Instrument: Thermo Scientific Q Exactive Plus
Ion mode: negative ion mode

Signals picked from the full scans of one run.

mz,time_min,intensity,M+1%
89.0245,0.08,6.7e5,-
88.9881,0.15,6.4e5,-
91.0037,0.17,1.3e5,3
91.0037,0.22,1.4e5,-
146.9388,0.23,3.5e5,-
88.9881,0.29,7.4e5,-
91.0037,0.32,1.6e5,-
116.9286,0.33,4.2e5,-
111.0200,0.36,1.0e5,-
91.0037,0.43,1.3e5,-
88.9881,0.44,6.5e5,-
88.9881,0.49,6.6e5,-
89.0244,0.53,5.9e5,-
88.9881,0.61,6.2e5,-
91.0037,0.61,1.7e5,-
273.1934,0.61,9.1e4,-
175.9687,0.63,6.0e5,10
191.9464,0.63,1.9e5,-
275.9062,0.63,1.1e5,-
158.9692,0.64,1.5e5,-
454.2058,0.64,1.1e5,-
473.9259,0.65,7.5e5,-
614.9000,0.65,7.3e5,-
616.8988,0.65,6.4e5,57
474.9226,0.65,6.1e5,50
615.9011,0.65,5.9e5,-
586.9054,0.65,5.8e5,54
860.8880,0.65,3.8e5,56
730.8803,0.65,3.6e5,-
728.8809,0.65,3.3e5,-
731.8805,0.65,3.0e5,53
729.8811,0.65,3.0e5,-
859.8891,0.65,2.7e5,62
102.9887,0.65,2.6e5,-
862.8855,0.65,2.5e5,-
86.9938,0.65,2.1e5,-
681.3790,0.65,2.1e5,-
156.9630,0.65,2.1e5,-
360.9419,0.65,1.8e5,-
359.9454,0.65,1.8e5,-
737.8685,0.65,1.5e5,119
590.9028,0.65,1.4e5,-
690.8673,0.65,1.3e5,-
311.9699,0.65,1.1e5,-
162.9805,0.65,1.1e5,-
264.9276,0.65,1.1e5,-
760.8576,0.67,1.0e6,-
276.9540,0.67,9.9e5,-
762.8569,0.67,9.8e5,61
632.8763,0.67,9.8e5,46
602.8829,0.67,9.4e5,-
631.8785,0.67,8.5e5,-
745.8589,0.67,8.0e5,-
488.9024,0.67,7.5e5,43
746.8578,0.67,7.3e5,60
520.8917,0.67,7.2e5,17
744.8580,0.67,6.4e5,-
603.8844,0.67,6.4e5,-
604.8813,0.67,6.3e5,43
390.9338,0.67,6.1e5,20
358.9446,0.67,4.5e5,-
131.9845,0.67,4.5e5,-
696.8562,0.67,4.2e5,79
875.8671,0.67,3.8e5,-
874.8665,0.67,3.7e5,-
754.3691,0.67,3.7e5,73
990.8336,0.67,3.2e5,-
688.8676,0.67,2.9e5,95
747.3586,0.67,2.7e5,-
802.8724,0.67,2.4e5,-
811.3607,0.67,2.3e5,133
746.3584,0.67,2.3e5,-
718.8626,0.67,2.0e5,-
868.8775,0.67,1.9e5,-
688.3685,0.67,1.9e5,-
745.3581,0.67,1.8e5,-
732.8400,0.67,1.8e5,-
858.8878,0.67,1.8e5,-
925.3718,0.67,1.7e5,105
574.8882,0.67,1.7e5,-
639.3672,0.67,1.7e5,-
716.8638,0.67,1.6e5,-
974.8563,0.67,1.6e5,-
706.8436,0.67,1.4e5,-
556.8772,0.67,1.4e5,-
632.3774,0.67,1.4e5,-
695.8565,0.67,1.4e5,-
680.8797,0.67,1.4e5,-
878.8634,0.67,1.3e5,-
917.8807,0.67,1.3e5,-
983.8429,0.67,1.2e5,-
776.8356,0.68,9.7e5,54
761.8587,0.68,9.6e5,-
662.8326,0.68,9.2e5,36
292.9297,0.68,7.0e5,19
504.8806,0.68,6.5e5,32
406.9096,0.68,6.4e5,25
178.9491,0.68,6.4e5,-
876.8660,0.68,6.0e5,-
792.8135,0.68,4.9e5,-
